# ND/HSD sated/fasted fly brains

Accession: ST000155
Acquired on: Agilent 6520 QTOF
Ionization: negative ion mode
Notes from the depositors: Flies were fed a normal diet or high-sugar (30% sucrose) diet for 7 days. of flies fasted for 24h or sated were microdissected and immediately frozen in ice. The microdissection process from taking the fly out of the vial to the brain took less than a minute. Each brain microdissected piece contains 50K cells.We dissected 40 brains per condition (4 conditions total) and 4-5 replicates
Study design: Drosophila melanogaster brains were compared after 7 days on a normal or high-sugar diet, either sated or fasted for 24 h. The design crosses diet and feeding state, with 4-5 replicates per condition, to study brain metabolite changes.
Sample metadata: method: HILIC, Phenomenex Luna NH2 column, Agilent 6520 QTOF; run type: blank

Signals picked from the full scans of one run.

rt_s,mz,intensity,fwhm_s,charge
1134,395.868,4.2e3,49,-
1134,500.838,2.0e3,51,-
1134,315.045,1.2e3,9,-
1135,344.006,1.0e4,8,1
1135,430.835,2.0e3,80,-
1136,370.869,3.2e3,169,-
1136,294.890,2.0e3,63,-
1136,293.891,2.0e3,78,-
1137,536.806,2.5e3,50,1
1138,1040.038,1.3e4,4,1
1138,119.036,9.4e3,13,1
1138,691.975,1.5e3,14,-
1142,155.947,2.6e3,40,-
1142,194.907,2.4e3,24,-
1144,1030.015,1.5e3,31,-
1146,236.990,1.8e3,9,-
1148,133.014,3.5e3,10,-
1148,314.966,1.2e3,9,-
1150,171.007,4.4e3,9,-
1150,335.902,4.0e3,70,-
1150,229.013,2.7e3,9,-
1151,404.938,2.0e3,7,-
1151,384.968,1.9e3,9,-
1151,272.884,1.8e3,31,-
1152,337.898,4.7e3,73,-
1152,326.961,4.6e3,9,1
1152,210.929,2.8e3,29,-
1152,492.954,2.0e3,11,-
1152,255.234,1.4e3,54,-
1152,462.944,1.3e3,6,-
1153,414.975,3.0e3,9,1
1153,96.969,1.7e3,8,-
1154,259.022,9.8e3,9,-
1154,338.897,3.2e3,69,-
1154,336.995,2.7e3,10,-
1154,274.881,2.3e3,49,-
1154,116.962,1.8e3,34,-
1154,132.936,1.5e3,29,-
1154,444.980,1.3e3,10,-
1154,318.887,1.3e3,40,-
1155,258.921,6.2e3,98,1
1155,289.033,4.6e3,12,1
1155,440.873,2.7e3,79,-
1155,194.938,2.1e3,57,-
1156,248.977,1.8e3,6,-
1157,174.956,4.3e3,54,-
1157,155.947,3.6e3,19,-
1157,312.904,2.1e3,67,-
1157,157.123,1.5e3,57,-
1157,196.905,1.3e3,20,-
1158,112.938,1.6e3,15,-
1159,96.963,2.0e3,9,-
1160,252.915,4.8e3,7,-
1160,330.897,2.4e3,8,-
1161,348.903,4.5e3,10,1
1161,426.880,3.2e3,13,-
1161,408.869,1.3e3,9,-
1161,504.857,1.3e3,11,-
1165,288.948,5.8e3,9,-
1165,287.948,1.4e3,10,-
1165,365.928,1.3e3,8,-
1166,366.927,4.2e3,10,1
1166,444.902,2.2e3,7,1
1167,444.906,2.5e3,13,1
1168,198.955,1.7e3,10,-
1171,414.877,2.2e3,14,-
1172,536.806,1.5e3,20,-
1174,233.924,2.0e3,10,-
1174,293.894,1.5e3,11,-
1175,293.891,1.3e3,9,-
1176,312.897,1.5e3,9,-
1178,210.920,1.4e3,5,-
1179,346.056,5.2e3,9,-
1179,502.009,1.4e3,10,1
1196,121.030,2.9e5,20,1
1196,165.019,2.4e5,26,1
1196,77.041,1.7e4,25,-
1196,187.001,4.3e3,18,-
1196,353.028,1.8e3,13,-
1196,202.975,1.8e3,18,-
1204,1040.038,1.1e4,7,1
1204,705.991,4.0e3,7,1
1205,119.036,9.0e3,5,1
1205,1030.011,1.3e3,10,-
1206,312.897,2.1e3,119,-
1206,194.939,2.1e3,8,-
1206,255.234,1.4e3,15,-
1207,310.902,1.9e3,16,-
1207,370.868,1.4e3,11,-
1207,252.923,1.4e3,17,-
1207,372.859,1.2e3,10,-
1208,386.033,3.4e3,11,-
1211,440.876,1.2e3,9,-
1212,398.859,1.5e3,11,-
1222,338.896,1.8e3,26,-
1226,350.861,2.0e3,13,-
1226,273.882,1.3e3,14,-
1227,272.882,4.8e3,16,-
1232,335.902,2.3e3,35,-
1238,270.881,1.3e3,61,-
1240,362.050,7.4e3,12,1
1246,536.803,1.5e3,16,1
1246,293.891,1.5e3,29,-
1252,293.890,1.4e3,6,-
1255,194.932,1.5e3,7,-
1261,270.884,1.5e3,19,-
1262,194.936,1.7e3,5,-
1279,233.924,2.7e3,82,-
1281,338.896,2.9e3,54,-
1283,210.920,2.5e3,65,-
1287,275.017,7.6e3,13,1
1290,1040.038,1.3e4,4,1
1290,956.974,1.2e3,70,-
1293,293.892,2.2e3,55,-
1295,210.922,2.4e3,13,-
1299,309.506,1.4e3,10,-
1300,742.066,3.9e3,11,1
1300,294.994,2.7e3,12,-
1300,620.020,1.3e3,12,-
1301,191.020,1.5e4,11,1
1305,372.971,4.6e3,15,1
1305,197.040,3.6e3,9,-
1305,378.991,2.6e3,13,-
1305,371.976,1.3e3,19,-
1306,194.939,2.1e3,46,-
1306,450.948,1.4e3,11,-
1308,184.986,4.3e3,20,-
1308,366.938,2.0e3,9,-
1308,418.917,1.4e3,18,-
1316,340.939,1.9e3,18,-
1326,517.852,1.6e3,67,-
1333,400.905,1.3e3,10,-
1334,186.977,1.3e3,38,-
1335,322.929,2.3e3,10,-
1336,166.975,1.8e3,9,-
1345,311.905,1.3e3,5,-
1351,343.996,1.6e3,23,-
1353,194.939,1.9e3,44,-
1354,288.910,1.7e3,99,-
1358,234.920,3.2e3,167,-
1361,490.802,1.5e3,23,-
1366,413.872,1.5e3,12,-
1368,426.022,7.7e3,12,1
1368,343.995,1.6e3,42,-
1375,330.906,1.3e3,82,-
1377,270.882,2.2e3,144,-
1378,192.906,1.7e3,7,-
1379,210.920,3.0e3,84,1
1380,519.850,2.0e3,64,-
1380,596.807,1.3e3,12,-
1381,415.877,1.5e3,14,-
1387,288.912,1.4e3,9,-
1388,194.939,2.2e3,62,-
1392,522.985,1.8e3,81,1
1392,596.817,1.4e3,30,-
1393,398.950,1.3e3,12,-
1394,338.988,7.1e3,12,1
1394,543.962,1.5e3,86,-
1396,210.921,2.6e3,21,-
1397,291.085,2.7e3,58,-
1397,196.907,1.3e3,26,-
1397,658.791,1.3e3,47,-
1398,521.983,1.1e4,95,-
1398,138.937,1.3e3,65,-
1401,372.865,1.5e3,120,-
1405,233.925,3.0e3,133,-
1405,413.872,1.4e3,16,-
1411,463.997,1.5e3,77,-
1415,559.936,1.4e3,50,-
1422,413.859,1.4e3,8,-
1423,371.868,1.3e3,37,-
1423,354.856,1.2e3,90,-
1424,311.903,1.7e3,118,-
1424,166.023,1.7e3,164,-
1424,413.875,1.3e3,9,-
1426,413.823,1.4e3,8,-
1428,560.806,1.4e3,12,-
1430,288.910,1.6e3,64,-
1433,520.848,1.6e3,102,-
1435,658.792,1.3e3,82,-
1436,442.016,1.2e4,21,1
1437,700.799,1.4e3,118,-
1437,519.992,1.3e3,17,-
1441,622.823,1.4e3,117,-
1445,312.902,3.2e3,182,-
1445,380.906,2.1e3,149,-
1445,596.819,1.7e3,63,-
1446,257.925,2.5e3,122,-
1446,499.842,1.5e3,111,-
1447,413.825,1.6e3,13,-
1449,490.804,1.4e3,9,-
1451,259.921,2.3e3,119,-
1452,210.919,3.3e3,93,-
1452,318.889,2.1e3,127,-
1469,314.895,1.3e3,11,-
1471,501.838,1.5e3,82,-
1472,413.876,1.6e3,11,-
1473,196.905,1.4e3,35,-
1480,358.879,1.3e3,74,-
1481,270.886,2.1e3,9,-
1482,254.908,1.3e3,8,-
1483,372.865,1.6e3,67,-
1484,490.800,1.6e3,131,-
1485,260.920,1.4e3,86,-
1486,442.871,1.5e3,152,-
1487,413.861,1.7e3,13,-
1490,430.835,2.1e3,178,-
1490,196.910,1.4e3,9,-
1492,596.814,1.4e3,18,-
1500,196.905,1.5e3,20,-
1501,288.910,1.9e3,59,-
1506,314.895,1.4e3,25,-
1508,413.823,1.4e3,17,-
1513,413.876,1.7e3,17,-
1514,1040.040,1.0e4,4,-
1514,1030.010,1.8e3,10,-
1514,415.878,1.6e3,13,-
1516,254.906,1.2e3,23,-
1517,413.827,1.5e3,7,-
1524,499.842,1.6e3,82,-
1524,374.855,1.5e3,74,-
1525,173.958,8.7e3,297,-
1525,536.807,2.9e3,408,-
1525,260.920,1.7e3,66,-
1525,354.955,1.4e3,19,-
1526,172.958,8.4e4,301,-
1526,154.948,5.3e4,313,-
1526,232.925,2.3e4,386,-
1526,155.947,6.1e3,189,-
1526,535.809,3.5e3,460,-
1526,194.939,3.1e3,192,-
1526,186.974,2.0e3,118,-
1526,399.863,1.4e3,117,-
1527,136.937,1.3e4,295,-
1527,258.922,1.0e4,373,-
1527,174.956,7.6e3,295,-
1527,577.819,3.1e3,331,-
1527,257.925,2.8e3,94,-
1527,594.776,2.4e3,392,-
1527,533.812,2.2e3,401,-
1527,416.873,1.8e3,192,-
1528,210.920,3.8e3,69,-
1528,270.882,3.0e3,124,-
1529,1030.015,1.2e3,23,-
1530,682.790,1.8e3,335,-
1530,637.786,1.3e3,281,-
1531,192.904,2.1e3,104,-
1531,150.939,1.2e3,33,-
1532,339.897,1.3e3,98,-
1534,413.859,1.8e3,8,-
1534,254.908,1.3e3,11,-
1534,114.927,1.2e3,42,-
1537,413.873,2.0e3,11,-
1537,137.937,1.8e3,93,-
1539,413.823,1.6e3,11,-
1541,655.794,1.3e3,328,-
1543,254.903,1.3e3,11,-
1544,312.900,2.6e3,9,-
1544,490.801,1.7e3,97,-
1546,214.914,2.1e3,194,-
1546,657.792,1.7e3,318,-
1546,138.937,1.6e3,77,-
1547,294.892,3.2e3,12,-
1547,192.904,2.4e3,52,-
1547,596.817,1.7e3,129,-
1547,254.906,1.5e3,7,-
1548,358.881,1.3e3,89,-
1549,196.906,1.7e3,62,-
1550,176.933,1.3e3,28,-
1551,354.953,1.4e3,13,-
1552,552.819,3.0e3,433,-
1553,412.825,5.1e3,407,-
1554,656.793,2.8e3,375,-
1554,413.856,1.8e3,12,-
1554,353.857,1.5e3,66,-
1555,534.809,7.6e3,476,-
1555,233.925,4.2e3,140,-
1555,639.784,1.3e3,257,-
1559,132.936,2.1e3,282,-
1562,760.767,1.5e3,325,-
1563,395.869,6.5e3,427,-
1563,579.816,2.8e3,397,-
1563,270.883,2.6e3,20,-
1563,415.874,2.3e3,251,-
1563,580.814,2.2e3,336,-
1563,596.807,1.6e3,7,-
1563,272.884,1.4e3,27,-
1563,442.869,1.4e3,69,-
1563,399.864,1.4e3,91,-
1563,734.770,1.3e3,255,-
1564,156.946,4.7e3,215,-
1564,257.927,2.9e3,10,-
1564,330.848,1.3e3,117,-
1565,234.921,4.1e3,282,-
1565,210.921,3.4e3,83,1
1565,259.922,2.2e3,100,-
1565,372.866,1.8e3,64,-
1565,553.818,1.5e3,230,-
1565,254.903,1.3e3,26,-
1569,455.835,2.0e3,202,-
1569,416.873,1.8e3,142,-
1570,638.783,2.4e3,360,-
1571,259.921,2.2e3,51,-
1571,311.905,1.5e3,8,-
1571,260.920,1.4e3,57,-
1571,254.906,1.3e3,19,-
1572,761.766,1.2e3,72,-
1573,214.914,2.2e3,36,1
1576,505.989,2.1e3,15,-
1577,455.833,1.7e3,18,-
1577,426.024,1.3e3,23,-
1580,413.858,1.5e3,10,-
1580,330.904,1.2e3,8,-
1585,354.853,1.3e3,8,-
1587,374.851,1.3e3,19,-
1593,354.956,1.5e3,59,-
1598,1040.037,1.0e4,6,1
1598,270.881,2.6e3,129,-
1598,372.863,1.2e3,13,-
1600,413.876,1.4e3,5,-
1601,413.825,1.4e3,5,-
1603,490.801,1.5e3,101,-
1604,612.786,1.6e3,304,-
1605,293.894,3.3e3,13,-
1614,186.973,1.3e3,8,-
1615,192.904,1.7e3,35,-
1617,214.914,1.9e3,86,-
1618,353.858,1.5e3,29,-
1619,442.870,1.6e3,69,-
1619,199.001,1.3e3,32,-
1620,257.925,2.7e3,89,-
1620,560.806,1.3e3,199,-
1621,519.849,2.7e3,339,-
1621,380.906,2.3e3,189,1
1621,354.957,1.7e3,57,-
1621,372.867,1.4e3,77,-
1621,502.837,1.3e3,85,-
1624,596.818,1.7e3,38,-
1625,518.849,6.6e3,437,-
1625,439.876,2.8e3,307,-
1626,225.011,6.1e3,15,2
1626,578.816,5.9e3,426,-
1626,293.891,4.4e3,216,-
1627,398.863,6.2e3,458,-
1627,440.872,5.9e3,334,-
1627,500.839,3.9e3,330,-
1627,311.904,2.4e3,164,-
1627,379.910,1.4e3,45,-
1627,658.789,1.3e3,70,-
1628,336.899,3.6e4,399,-
1628,335.902,9.6e3,314,-
1628,517.852,3.8e3,340,-
1628,235.181,1.3e3,27,-
1628,681.796,1.3e3,38,-
1629,475.842,7.8e3,453,-
1629,397.865,7.5e3,455,-
1629,338.897,6.9e3,336,-
1629,318.888,2.8e3,109,-
1629,622.823,1.6e3,95,-
1630,292.892,2.1e4,248,-
1630,310.902,8.4e3,236,-
1630,370.869,5.5e3,249,1
1630,274.881,4.3e3,233,-
1630,312.903,3.6e3,190,-
1630,430.835,2.5e3,187,1
1630,520.847,2.1e3,73,-
1630,399.866,1.3e3,9,-
1631,314.027,4.0e3,9,2
1631,499.843,1.8e3,178,-
1632,330.914,1.2e3,10,-
1633,337.899,9.0e3,357,-
1633,441.872,2.1e3,311,-
1633,700.798,1.5e3,188,-
1633,354.857,1.4e3,77,-
1634,352.858,5.2e3,310,-
1634,294.890,3.6e3,287,-
1634,196.905,1.6e3,67,-
1638,233.925,3.8e3,112,-
1638,413.862,2.0e3,14,-
1638,339.897,1.3e3,90,-
1639,259.921,1.9e3,67,-
1639,281.249,1.7e3,15,-
1642,314.901,1.3e3,41,-
1643,396.865,2.5e4,467,-
1643,414.874,6.6e3,391,-
1643,476.840,6.0e3,460,-
1643,194.939,1.8e3,47,-
1643,501.839,1.5e3,92,-
1644,353.857,1.6e3,20,-
1646,1040.037,1.4e4,4,1
1646,967.997,2.1e3,7,-
1646,1030.014,1.9e3,21,-
1646,983.994,1.3e3,18,-
1647,435.083,1.4e3,48,-
1651,255.234,3.6e3,27,1
1652,248.973,7.2e3,37,-
1652,210.925,3.4e3,45,-
1652,442.872,1.4e3,31,-
1654,186.974,1.5e3,94,-
1655,283.266,2.2e3,21,1
